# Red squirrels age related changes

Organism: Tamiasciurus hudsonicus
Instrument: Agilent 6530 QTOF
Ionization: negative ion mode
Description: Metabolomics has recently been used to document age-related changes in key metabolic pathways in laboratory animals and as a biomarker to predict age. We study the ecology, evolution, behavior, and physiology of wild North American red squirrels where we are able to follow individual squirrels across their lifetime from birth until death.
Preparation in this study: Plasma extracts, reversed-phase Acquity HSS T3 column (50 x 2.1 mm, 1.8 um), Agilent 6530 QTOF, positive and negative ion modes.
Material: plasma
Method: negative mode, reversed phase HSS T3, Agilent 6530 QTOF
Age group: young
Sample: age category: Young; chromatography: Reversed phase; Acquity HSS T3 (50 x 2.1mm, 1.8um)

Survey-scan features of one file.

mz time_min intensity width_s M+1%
711.420 22.75 4.5e3 4 41
945.645 22.75 3.9e3 4 54
673.442 22.75 3.9e3 2 41
422.132 22.75 3.1e3 2 -
438.205 22.75 2.2e3 4 -
321.178 22.75 2.1e3 5 -
852.609 22.75 2.0e3 4 48
907.675 22.75 2.0e3 2 -
938.576 22.75 1.9e3 5 55
724.407 22.75 1.8e3 4 -
439.339 22.75 1.7e3 10 -
860.550 22.75 1.4e3 5 -
369.242 22.76 7.4e3 9 -
559.472 22.76 5.9e3 3 42
661.399 22.76 5.8e3 5 -
883.677 22.76 4.9e3 3 -
700.400 22.76 4.0e3 4 -
663.394 22.76 4.0e3 5 59
424.156 22.76 2.7e3 3 -
179.056 22.76 2.2e3 13 -
436.124 22.76 1.8e3 2 -
153.868 22.76 1.6e3 2 -
682.387 22.76 1.4e3 4 -
425.158 22.76 1.3e3 4 -
469.270 22.76 1.2e3 7 -
155.865 22.76 1.2e3 2 -
531.320 22.76 1.1e3 5 -
658.390 22.77 4.0e3 3 61
405.175 22.77 3.9e3 3 25
387.254 22.77 3.7e3 4 -
409.189 22.77 3.6e3 3 -
701.401 22.77 2.9e3 4 40
717.431 22.77 2.9e3 4 58
639.415 22.77 2.8e3 3 -
694.429 22.77 2.7e3 3 68
640.408 22.77 2.4e3 2 66
877.657 22.77 2.3e3 2 -
442.157 22.77 2.3e3 3 44
951.661 22.77 2.1e3 2 68
698.621 22.77 2.1e3 8 42
456.146 22.77 2.0e3 4 -
967.004 22.77 1.9e3 1356 -
964.609 22.77 1.5e3 4 -
414.130 22.77 1.4e3 3 -
725.580 22.77 1.4e3 3 -
707.408 22.77 1.3e3 3 -
382.164 22.77 1.2e3 5 -
584.351 22.78 7.6e3 3 32
662.386 22.78 4.5e3 4 -
708.439 22.78 3.1e3 4 70
651.374 22.78 3.1e3 4 -
652.358 22.78 2.2e3 3 -
394.183 22.78 1.8e3 5 -
654.331 22.78 1.7e3 3 -
456.150 22.78 1.7e3 4 -
473.306 22.78 3.8e3 3 40
483.193 22.78 2.9e3 4 24
407.108 22.78 2.0e3 6 -
816.613 22.78 1.3e3 2 -
408.161 22.79 4.7e3 4 -
466.167 22.79 3.7e3 7 50
477.182 22.79 1.8e3 9 -
473.167 22.79 1.5e3 6 -
597.169 22.79 1.2e3 6 57
417.136 22.80 4.9e3 4 26
341.270 22.80 3.0e3 3 -
335.222 22.80 1.6e3 4 -
704.340 22.80 1.5e3 5 -
829.654 22.81 3.7e3 3 54
540.332 22.81 2.3e3 6 35
566.345 22.81 2.1e3 10 41
954.546 22.81 1.5e3 10 -
564.328 22.81 1.3e3 9 -
531.429 22.82 2.4e3 3 -
627.401 22.82 1.8e3 3 -
471.167 22.82 1.2e3 3 -
552.367 22.83 5.5e3 3 38
192.929 22.83 2.8e3 5 -
522.273 22.83 2.5e3 3 -
440.188 22.83 1.7e3 4 -
857.522 22.83 1.3e3 12 -
987.680 22.83 1.3e3 2 68
532.303 22.83 7.0e3 3 28
445.332 22.83 3.3e3 5 32
173.925 22.83 2.3e3 4 -
491.355 22.83 2.2e3 11 -
453.358 22.83 2.1e3 7 -
600.294 22.83 2.0e3 3 -
321.192 22.83 1.3e3 7 -
217.952 22.84 7.0e3 4 20
650.368 22.84 5.8e3 3 -
299.260 22.84 3.5e3 3 -
508.275 22.84 2.5e3 3 -
146.924 22.84 2.3e3 5 -
173.958 22.84 1.9e3 5 -
486.209 22.84 1.6e3 4 -
417.282 22.84 1.4e3 4 -
138.894 22.84 1.4e3 4 -
327.254 22.84 1.4e3 2 -
483.311 22.84 1.3e3 2 -
